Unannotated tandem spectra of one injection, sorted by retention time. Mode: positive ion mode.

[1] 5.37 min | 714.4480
over 20%: 714.4467
5 to 20%: 371.1680
up to 5%: 135.0830 / 710.4921 / 711.4827

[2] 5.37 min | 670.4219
over 20%: 670.4207
up to 5%: 111.0401 / 227.1263 / 243.1251 / 271.1493 / 331.1739 / 665.4535 / 667.4080 / 667.4749

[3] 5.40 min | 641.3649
over 20%: 641.3665
5 to 20%: 134.0972 / 325.1831 / 359.1817 / 449.2593

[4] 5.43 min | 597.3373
over 20%: 597.3409
5 to 20%: 521.1779
up to 5%: 175.1407 / 189.1581

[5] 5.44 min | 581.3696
over 20%: 581.3705
up to 5%: 171.0634 / 199.0941 / 200.1019 / 243.1204 / 331.1734 / 469.2387 / 561.3904 / 578.4164 / 579.4186

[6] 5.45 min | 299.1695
over 20%: 299.1695
5 to 20%: 180.9822 / 189.0444 / 207.0544 / 233.0705 / 251.0830 / 277.0929
up to 5%: 239.2338

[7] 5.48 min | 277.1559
over 20%: 277.1561
5 to 20%: 145.0182 / 189.0435 / 207.0587 / 233.0706 / 251.0770
up to 5%: 149.0576 / 163.0281 / 174.0712 / 225.0631

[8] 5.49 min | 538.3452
over 20%: 538.3456
up to 5%: 127.0371 / 155.0679 / 156.0755 / 171.0625 / 186.0862 / 199.0944 / 287.1464 / 303.1409 / 425.2148

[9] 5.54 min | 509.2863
over 20%: 509.2868
5 to 20%: 135.0799 / 163.0281 / 175.1341 / 227.0842 / 359.1357 / 401.2887 / 429.3210 / 465.2489 / 467.2516

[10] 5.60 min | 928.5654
over 20%: 183.1493 / 198.1275 / 284.1849 / 291.1708 / 324.2067 / 352.2027 / 536.3674 / 800.4771 / 801.4876 / 928.5680

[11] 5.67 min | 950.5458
over 20%: 950.5462
5 to 20%: 449.2578 / 696.3513
up to 5%: 371.1569 / 517.2253 / 752.4175

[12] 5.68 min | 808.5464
over 20%: 808.5479
5 to 20%: 788.4308 / 804.5984

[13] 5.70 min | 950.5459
over 20%: 950.5434
5 to 20%: 525.2720 / 696.3534 / 801.4882

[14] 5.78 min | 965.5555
over 20%: 515.3190 / 516.3204 / 965.5565
5 to 20%: 475.3241
up to 5%: 313.2733 / 463.2788 / 476.3303 / 517.3184 / 525.2695 / 590.3742

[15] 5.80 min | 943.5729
over 20%: 291.1704 / 312.1812 / 550.3871 / 568.3929 / 814.4940 / 815.4976 / 816.5066
5 to 20%: 219.1123 / 596.3890 / 653.4044

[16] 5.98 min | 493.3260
over 20%: 239.2365 / 313.2741 / 314.2769 / 331.2830
5 to 20%: 95.0855 / 109.0997 / 240.2399 / 257.2471 / 332.2868
up to 5%: 315.2818

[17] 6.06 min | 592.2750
over 20%: 130.0986 / 335.1249 / 589.3126 / 590.3154 / 592.2757
5 to 20%: 167.1142 / 336.1306 / 341.0996 / 505.3426 / 574.4039

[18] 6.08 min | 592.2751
over 20%: 335.1235 / 592.2747
5 to 20%: 117.0928 / 135.0786 / 175.1319 / 219.1615 / 263.1838 / 341.1038 / 447.3065 / 590.3101

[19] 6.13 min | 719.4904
over 20%: 719.4902
5 to 20%: 715.5310

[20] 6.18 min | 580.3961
over 20%: 301.1412
5 to 20%: 161.1174 / 172.0947 / 175.1389 / 179.1205 / 186.1100 / 219.1620 / 237.1637 / 302.1439 / 515.3228

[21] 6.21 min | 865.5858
over 20%: 865.5817
5 to 20%: 591.2620 / 862.6382
up to 5%: 385.1783 / 515.3148 / 861.6253

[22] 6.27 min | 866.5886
over 20%: 866.5875
5 to 20%: 301.1437 / 385.1737 / 591.2704 / 862.6400
up to 5%: 159.1193

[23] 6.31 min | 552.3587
over 20%: 552.3580
5 to 20%: 127.0373 / 149.0603 / 171.0643 / 172.1038 / 199.0917 / 233.1785 / 371.2285 / 465.2379 / 491.1624

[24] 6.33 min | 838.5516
over 20%: 277.2173 / 838.5535
5 to 20%: 121.0650 / 131.0705 / 133.0866 / 147.0827 / 233.1904 / 234.1960 / 259.2029 / 278.2254

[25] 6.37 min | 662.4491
over 20%: 662.4442
5 to 20%: 121.0632 / 133.0853 / 165.0964 / 209.1144 / 215.1491 / 233.1888 / 234.1963 / 277.2165 / 659.3680

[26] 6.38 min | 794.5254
over 20%: 233.1902 / 277.2151 / 794.5252
5 to 20%: 121.0648 / 147.0808 / 149.0960 / 163.1113 / 165.0930 / 209.1164 / 234.1945

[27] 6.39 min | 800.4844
over 20%: 800.4829
5 to 20%: 796.5309 / 797.5265
up to 5%: 143.1063 / 157.1236 / 201.1500 / 215.1636 / 273.2091 / 798.4104 / 798.5258

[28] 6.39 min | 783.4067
over 20%: 783.4066
up to 5%: 135.0802 / 159.0794 / 210.1237 / 515.3240 / 594.3497 / 781.5181

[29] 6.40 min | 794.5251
over 20%: 233.1893 / 794.5234
5 to 20%: 121.0633 / 131.0676 / 147.0811 / 165.0904 / 234.1914 / 277.2169
up to 5%: 119.0476 / 278.2237

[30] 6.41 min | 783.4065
over 20%: 783.4063
up to 5%: 135.0817 / 209.1174 / 291.1607 / 325.1770 / 326.1815 / 327.1794

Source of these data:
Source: Cyanobacteria
Acquired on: maXis
Data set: Cyanobacteria Plate 32 33 34
